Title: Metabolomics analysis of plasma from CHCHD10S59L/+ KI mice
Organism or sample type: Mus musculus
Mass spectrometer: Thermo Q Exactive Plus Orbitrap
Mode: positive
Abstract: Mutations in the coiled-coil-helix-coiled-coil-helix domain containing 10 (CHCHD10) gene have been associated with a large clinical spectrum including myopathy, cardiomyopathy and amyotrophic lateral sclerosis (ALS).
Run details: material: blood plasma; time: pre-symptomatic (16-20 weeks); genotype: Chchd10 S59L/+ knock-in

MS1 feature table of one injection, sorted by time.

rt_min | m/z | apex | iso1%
15.38 | 199.069 | 6.3e5 | -
15.39 | 161.129 | 1.5e6 | 9
15.39 | 131.082 | 4.1e5 | 9
15.41 | 114.092 | 5.4e5 | -
15.41 | 406.079 | 3.0e5 | -
15.43 | 159.077 | 4.8e5 | 10
15.46 | 120.102 | 3.3e5 | -
15.47 | 276.005 | 8.1e5 | -
15.47 | 191.103 | 7.0e5 | -
15.48 | 70.066 | 2.9e5 | -
15.50 | 235.093 | 6.3e5 | -
15.51 | 136.112 | 3.1e5 | -
15.53 | 74.061 | 5.4e5 | -
15.60 | 494.813 | 2.9e5 | -
15.62 | 303.885 | 4.6e5 | -
15.62 | 104.108 | 1.0e6 | -
15.62 | 223.989 | 4.5e5 | -
15.63 | 151.097 | 2.7e5 | -
15.70 | 60.045 | 4.9e5 | -
15.74 | 74.061 | 4.9e5 | -
15.74 | 171.096 | 2.8e5 | -
15.76 | 124.087 | 3.2e5 | -
15.77 | 120.102 | 3.5e5 | -
15.77 | 148.116 | 3.1e5 | -
15.85 | 234.178 | 4.3e5 | 29
15.87 | 104.071 | 2.9e5 | -
15.93 | 70.066 | 3.0e5 | -
15.96 | 74.061 | 5.0e5 | -
15.96 | 125.987 | 3.0e5 | -
16.04 | 70.066 | 2.9e5 | -
16.13 | 70.066 | 3.2e5 | -
16.21 | 149.024 | 3.1e5 | -
16.27 | 60.045 | 4.7e5 | -
16.30 | 74.061 | 5.2e5 | -
16.30 | 70.066 | 2.8e5 | -
16.31 | 104.108 | 1.8e6 | -
16.31 | 223.989 | 7.3e5 | -
16.31 | 494.813 | 5.4e5 | -
16.31 | 471.797 | 4.6e5 | -
16.31 | 144.102 | 4.3e5 | -
16.31 | 186.957 | 4.3e5 | -
16.31 | 162.113 | 4.0e5 | -
16.31 | 200.973 | 3.7e5 | -
16.31 | 490.819 | 3.7e5 | -
16.31 | 128.951 | 3.6e5 | -
16.31 | 139.988 | 3.3e5 | -
16.31 | 125.987 | 3.2e5 | -
16.31 | 129.066 | 3.2e5 | 12
16.31 | 138.055 | 3.0e5 | -
16.31 | 291.013 | 2.9e5 | -
16.31 | 184.986 | 2.9e5 | -
16.31 | 158.962 | 2.7e5 | -
16.35 | 60.045 | 4.4e5 | -
16.42 | 104.108 | 9.2e5 | 6
16.42 | 336.088 | 3.8e5 | 9
16.43 | 120.102 | 3.4e5 | -
16.43 | 100.076 | 3.3e5 | -
16.44 | 70.066 | 3.2e5 | -
16.47 | 198.124 | 1.4e6 | 10
16.48 | 154.134 | 4.8e5 | 10
16.49 | 60.045 | 3.9e5 | -
16.59 | 60.045 | 4.4e5 | -
16.59 | 124.087 | 2.8e5 | -
16.60 | 125.987 | 3.1e5 | -
16.62 | 74.061 | 5.0e5 | -
16.64 | 102.092 | 3.4e5 | -
16.68 | 60.045 | 4.7e5 | -
16.69 | 344.669 | 8.2e5 | -
16.71 | 60.045 | 4.1e5 | -
16.75 | 74.061 | 4.8e5 | -
16.80 | 60.045 | 4.6e5 | -
16.86 | 60.045 | 4.3e5 | -
16.92 | 149.024 | 3.1e5 | -
16.93 | 382.248 | 3.6e5 | 46
16.94 | 74.061 | 5.1e5 | -
16.98 | 60.045 | 4.2e5 | -
16.99 | 175.145 | 5.3e5 | -
17.06 | 74.061 | 5.4e5 | -
17.11 | 184.074 | 4.6e5 | -
17.13 | 70.066 | 3.0e5 | -
17.14 | 74.061 | 4.8e5 | -
17.17 | 60.045 | 4.8e5 | -
17.19 | 74.061 | 5.5e5 | -
17.19 | 336.658 | 2.8e5 | -
17.26 | 74.061 | 5.1e5 | -
17.29 | 375.240 | 4.0e5 | 47
17.30 | 74.061 | 4.9e5 | -
17.33 | 303.885 | 2.7e5 | -
17.36 | 368.233 | 5.2e5 | -
17.37 | 303.885 | 7.7e5 | -
17.37 | 494.813 | 4.7e5 | -
17.37 | 471.797 | 3.9e5 | -
17.37 | 299.890 | 2.7e5 | -
17.42 | 104.108 | 1.6e6 | -
17.42 | 303.885 | 7.3e5 | -
17.42 | 223.989 | 7.3e5 | -
17.42 | 494.813 | 4.9e5 | 17
17.42 | 184.986 | 4.9e5 | -
17.42 | 144.102 | 4.4e5 | -
17.42 | 471.797 | 4.2e5 | 10
17.42 | 139.988 | 4.1e5 | -
17.42 | 162.113 | 3.6e5 | -
17.42 | 186.957 | 3.5e5 | -
17.42 | 490.819 | 3.4e5 | 26
17.42 | 128.951 | 3.1e5 | -
17.42 | 129.066 | 3.1e5 | -
17.42 | 200.973 | 2.9e5 | -
17.42 | 470.813 | 2.9e5 | -
17.48 | 494.813 | 4.7e5 | -
17.48 | 471.797 | 4.6e5 | -
17.48 | 299.890 | 3.8e5 | -
17.50 | 104.108 | 1.7e6 | 6
17.50 | 184.986 | 1.6e6 | -
17.50 | 223.989 | 1.5e6 | -
17.50 | 186.957 | 1.1e6 | -
17.50 | 158.962 | 8.5e5 | -
17.50 | 200.973 | 6.7e5 | -
17.50 | 186.981 | 5.8e5 | -
17.50 | 143.959 | 5.5e5 | -
17.50 | 299.890 | 5.3e5 | -
17.50 | 140.996 | 4.4e5 | -
17.50 | 199.988 | 3.9e5 | -
17.50 | 170.118 | 3.8e5 | -
17.50 | 125.987 | 3.5e5 | -
17.50 | 161.970 | 3.4e5 | -
17.50 | 181.989 | 3.3e5 | -
17.50 | 301.889 | 3.2e5 | -
17.50 | 182.986 | 3.2e5 | -
17.50 | 306.893 | 3.2e5 | -
17.50 | 227.983 | 3.0e5 | -
17.50 | 182.962 | 3.0e5 | -
17.50 | 201.009 | 2.9e5 | -
17.50 | 129.066 | 2.7e5 | -
17.53 | 199.988 | 3.4e5 | -
17.53 | 184.986 | 1.1e6 | -
17.53 | 223.989 | 9.4e5 | -
17.53 | 186.957 | 5.9e5 | -
17.53 | 158.962 | 5.1e5 | -
17.53 | 200.973 | 4.3e5 | -
17.53 | 186.981 | 4.2e5 | -
17.53 | 140.996 | 3.7e5 | -
17.53 | 143.959 | 3.2e5 | -
17.53 | 356.656 | 2.7e5 | 42
17.54 | 104.108 | 2.0e6 | 7
17.54 | 116.972 | 1.3e6 | -
17.54 | 471.797 | 1.3e6 | -
17.54 | 494.813 | 1.3e6 | -
17.54 | 128.951 | 1.2e6 | -
17.54 | 299.890 | 1.1e6 | -
17.54 | 141.984 | 1.1e6 | -
17.54 | 470.813 | 1.0e6 | -
17.54 | 306.893 | 9.1e5 | -
17.54 | 453.786 | 7.5e5 | -
17.54 | 490.819 | 7.5e5 | 21
17.54 | 113.964 | 7.4e5 | -
17.54 | 301.889 | 7.4e5 | -
17.54 | 280.869 | 6.5e5 | -
17.54 | 169.978 | 6.1e5 | -
17.54 | 118.968 | 5.6e5 | -
17.54 | 504.835 | 5.2e5 | 32
17.54 | 276.874 | 5.2e5 | -
17.54 | 140.952 | 4.9e5 | -
17.54 | 98.962 | 4.8e5 | -
17.54 | 486.825 | 4.6e5 | 23
17.54 | 527.851 | 4.2e5 | 36
17.54 | 162.113 | 3.8e5 | -
17.54 | 275.890 | 3.3e5 | -
17.54 | 512.824 | 3.1e5 | -
17.54 | 467.803 | 2.7e5 | -
17.56 | 361.225 | 1.2e6 | 36
17.59 | 116.972 | 4.7e5 | -
17.60 | 139.988 | 1.2e6 | -
17.60 | 303.885 | 9.7e5 | 7
17.60 | 141.984 | 4.8e5 | -
17.64 | 139.988 | 1.4e6 | 4
17.64 | 116.972 | 8.0e5 | -
17.64 | 303.885 | 7.5e5 | -
17.64 | 118.968 | 3.4e5 | -
17.64 | 306.893 | 3.0e5 | -
17.65 | 184.986 | 1.1e6 | -
17.65 | 143.959 | 5.1e5 | -
17.65 | 186.982 | 4.3e5 | -
17.65 | 140.996 | 3.5e5 | -
17.65 | 161.970 | 3.4e5 | -
17.70 | 88.040 | 3.0e5 | -
17.70 | 74.061 | 3.4e5 | -
17.70 | 396.233 | 2.9e5 | 53
17.72 | 343.648 | 7.2e5 | 31
17.77 | 104.108 | 2.3e6 | 5
17.77 | 308.627 | 1.6e6 | 35
17.77 | 139.988 | 1.5e6 | -
17.77 | 116.972 | 6.7e5 | -
17.77 | 141.984 | 5.7e5 | -
17.77 | 102.092 | 4.1e5 | -
17.77 | 500.840 | 4.0e5 | -
17.77 | 482.830 | 4.0e5 | -
17.77 | 523.857 | 4.0e5 | -
17.77 | 303.885 | 3.7e5 | -
17.77 | 128.951 | 3.3e5 | -
17.77 | 143.959 | 2.9e5 | -
17.77 | 118.968 | 2.8e5 | -
17.77 | 125.987 | 4.8e5 | -
17.79 | 228.098 | 6.6e5 | 10
17.79 | 72.082 | 3.9e5 | -
17.79 | 74.061 | 3.5e5 | -
17.80 | 500.840 | 3.3e5 | 44
17.81 | 114.092 | 5.0e5 | -
17.83 | 143.959 | 4.9e5 | -
17.83 | 83.061 | 4.2e5 | -
17.83 | 161.970 | 3.8e5 | -
17.83 | 139.988 | 9.0e5 | -
17.83 | 116.972 | 5.7e5 | -
17.83 | 500.840 | 5.1e5 | 36
17.83 | 141.984 | 3.6e5 | -
17.83 | 523.857 | 3.2e5 | 40
17.85 | 355.012 | 4.1e5 | -
17.86 | 125.987 | 8.7e5 | -
17.86 | 331.046 | 2.9e5 | -
17.86 | 167.013 | 8.5e5 | -
17.87 | 139.988 | 1.4e6 | -
17.87 | 143.959 | 1.3e6 | -
17.87 | 161.970 | 9.1e5 | -
17.87 | 140.996 | 7.8e5 | -
17.87 | 116.972 | 6.4e5 | -
17.87 | 145.955 | 5.6e5 | -
17.87 | 141.984 | 5.3e5 | -
17.87 | 158.962 | 4.7e5 | -
17.87 | 500.840 | 4.6e5 | 49
17.87 | 303.885 | 3.8e5 | -
17.87 | 186.957 | 3.7e5 | -
17.87 | 140.962 | 3.7e5 | -
17.87 | 115.965 | 3.0e5 | -
17.87 | 181.989 | 2.9e5 | -
17.87 | 114.957 | 2.8e5 | -
17.87 | 163.965 | 2.7e5 | -
17.87 | 118.968 | 2.7e5 | -
17.87 | 308.627 | 3.4e5 | -
17.88 | 84.960 | 5.2e5 | -
17.88 | 60.045 | 5.0e5 | -
17.88 | 102.056 | 4.1e5 | -
17.88 | 116.972 | 8.2e5 | -
17.88 | 118.968 | 3.5e5 | -
17.89 | 74.061 | 4.2e5 | -
17.92 | 143.959 | 2.3e6 | -
17.92 | 139.988 | 1.9e6 | -
17.92 | 161.970 | 1.5e6 | -
17.92 | 140.996 | 1.2e6 | -
17.92 | 145.955 | 8.9e5 | -
17.92 | 116.972 | 8.8e5 | -
17.92 | 140.962 | 6.6e5 | -
17.92 | 158.962 | 6.6e5 | -
17.92 | 141.984 | 6.5e5 | -
17.92 | 163.965 | 5.6e5 | -
17.92 | 223.989 | 5.4e5 | -
17.92 | 114.957 | 5.0e5 | -
17.92 | 186.957 | 5.0e5 | -
17.92 | 142.992 | 4.9e5 | -
17.92 | 303.885 | 4.7e5 | -
17.92 | 181.989 | 4.3e5 | -
17.92 | 200.973 | 4.1e5 | -
17.92 | 128.951 | 4.1e5 | -
17.92 | 115.965 | 3.8e5 | -
17.92 | 523.856 | 3.7e5 | -
17.92 | 118.968 | 3.5e5 | -
17.92 | 306.893 | 3.2e5 | -
17.92 | 158.973 | 3.0e5 | -
17.92 | 98.962 | 2.8e5 | -
17.92 | 482.830 | 2.8e5 | -
17.92 | 83.061 | 4.7e5 | -
17.93 | 114.092 | 5.3e5 | -
17.93 | 112.076 | 6.7e5 | -
17.95 | 119.090 | 9.6e5 | -
17.96 | 132.066 | 5.9e5 | -
17.98 | 177.087 | 2.2e6 | -
17.98 | 102.056 | 5.9e5 | 8
17.98 | 295.103 | 3.8e5 | -
17.99 | 100.076 | 5.3e5 | 7
17.99 | 347.014 | 2.9e5 | -
18.00 | 116.972 | 5.4e5 | -
18.00 | 500.840 | 5.3e5 | 39
18.01 | 143.959 | 7.2e5 | -
18.01 | 112.076 | 6.7e5 | -
18.01 | 161.970 | 5.0e5 | -
18.02 | 132.066 | 6.0e5 | -
18.02 | 271.141 | 4.5e5 | 16
18.02 | 189.087 | 4.0e5 | -
18.02 | 74.061 | 4.7e5 | -
18.03 | 205.082 | 1.4e6 | -
18.03 | 160.061 | 1.3e6 | 9
18.03 | 102.056 | 6.6e5 | -
18.03 | 302.020 | 3.2e5 | -
18.04 | 143.959 | 9.6e5 | -
18.04 | 161.970 | 5.6e5 | -
18.04 | 145.955 | 3.6e5 | -
18.04 | 225.132 | 2.9e5 | -
18.05 | 331.055 | 5.5e5 | -
18.05 | 100.076 | 5.2e5 | 11
18.05 | 104.071 | 3.0e5 | -
18.06 | 74.061 | 5.0e5 | -
18.06 | 116.972 | 8.8e5 | -
18.06 | 504.835 | 2.8e5 | -
18.06 | 98.962 | 2.8e5 | -
18.07 | 224.129 | 2.2e6 | -
18.07 | 263.088 | 6.6e5 | -
18.07 | 217.082 | 3.1e5 | -
18.09 | 285.157 | 2.8e5 | -
18.09 | 116.972 | 8.4e5 | -
18.09 | 118.968 | 3.1e5 | -
18.10 | 74.061 | 5.1e5 | -
18.10 | 191.103 | 6.7e5 | -
18.10 | 132.066 | 6.4e5 | -
18.12 | 114.056 | 4.0e5 | -
18.13 | 116.972 | 8.7e5 | -
18.13 | 141.984 | 3.5e5 | -
18.13 | 118.968 | 3.3e5 | -
18.14 | 143.959 | 1.1e6 | -
18.14 | 161.970 | 7.0e5 | -
18.14 | 186.981 | 5.6e5 | -
18.14 | 145.955 | 3.6e5 | -
18.14 | 163.965 | 3.0e5 | -
18.15 | 114.092 | 5.9e5 | -
18.15 | 132.066 | 6.1e5 | -
18.16 | 74.097 | 7.9e5 | -
18.16 | 84.045 | 3.4e5 | -
18.17 | 102.056 | 5.3e5 | 7
18.17 | 114.055 | 3.9e5 | -
18.19 | 195.088 | 2.7e5 | -
18.22 | 122.097 | 5.2e5 | -
18.22 | 132.066 | 6.3e5 | -
18.25 | 74.061 | 5.7e5 | -
18.26 | 132.066 | 6.5e5 | -
18.26 | 119.090 | 4.7e5 | -
18.26 | 151.626 | 3.0e5 | 16
18.27 | 104.108 | 2.8e5 | -
18.28 | 74.061 | 5.5e5 | -
18.32 | 73.029 | 2.9e5 | -
18.33 | 74.061 | 5.3e5 | -
18.35 | 88.040 | 4.7e5 | -
18.36 | 122.097 | 3.8e5 | -
18.37 | 132.066 | 6.3e5 | -
18.37 | 73.029 | 2.7e5 | -
18.37 | 114.055 | 5.3e5 | -
18.37 | 72.045 | 4.2e5 | -
18.38 | 70.066 | 2.7e5 | -
18.39 | 387.152 | 5.4e5 | 17
18.40 | 286.104 | 8.4e5 | -
18.40 | 102.056 | 4.9e5 | 7
18.40 | 74.061 | 5.5e5 | -
18.41 | 88.040 | 5.0e5 | -
18.41 | 104.071 | 4.0e5 | -
18.43 | 132.066 | 6.3e5 | -
18.45 | 500.840 | 3.3e5 | 39
18.45 | 60.045 | 5.9e5 | -
18.45 | 119.090 | 3.7e5 | -
18.46 | 74.061 | 5.8e5 | -
18.46 | 102.056 | 4.6e5 | 6
18.47 | 122.061 | 3.6e5 | -
18.48 | 184.986 | 5.1e5 | -
18.48 | 116.972 | 4.6e5 | -
18.50 | 143.959 | 4.1e5 | -
18.50 | 161.970 | 3.3e5 | -
18.50 | 74.061 | 5.8e5 | -
18.52 | 114.092 | 6.2e5 | -
18.53 | 72.082 | 2.7e5 | -
18.54 | 132.066 | 6.1e5 | -
18.54 | 73.029 | 3.1e5 | -
18.55 | 74.061 | 5.8e5 | -
18.56 | 102.056 | 4.6e5 | -
18.56 | 104.071 | 3.9e5 | -
18.56 | 132.066 | 6.0e5 | -
18.56 | 114.056 | 5.5e5 | -
18.56 | 73.029 | 2.8e5 | -
18.57 | 74.061 | 5.7e5 | -
18.59 | 132.066 | 6.4e5 | -
18.61 | 60.045 | 4.9e5 | -
18.64 | 74.061 | 6.1e5 | -
18.64 | 73.029 | 3.3e5 | -
18.65 | 102.092 | 5.0e5 | -
18.66 | 114.092 | 6.0e5 | -
18.67 | 70.066 | 3.0e5 | -
18.68 | 132.066 | 6.3e5 | -
18.68 | 114.056 | 5.9e5 | -
18.68 | 72.082 | 3.0e5 | -
18.68 | 122.061 | 4.4e5 | -
18.68 | 104.071 | 4.1e5 | -
18.69 | 102.056 | 4.7e5 | -
18.69 | 81.071 | 3.4e5 | -
18.69 | 74.061 | 6.1e5 | -
18.70 | 141.959 | 3.3e5 | -
18.71 | 114.092 | 6.0e5 | -
18.73 | 114.056 | 6.1e5 | -
18.73 | 122.061 | 4.4e5 | -
18.75 | 114.056 | 6.0e5 | -
18.75 | 73.029 | 2.9e5 | -
18.76 | 74.061 | 6.3e5 | -
18.77 | 73.029 | 3.5e5 | -
18.80 | 102.092 | 5.6e5 | -
18.80 | 72.045 | 5.4e5 | -
18.80 | 74.061 | 6.8e5 | 3
18.82 | 114.092 | 6.4e5 | -
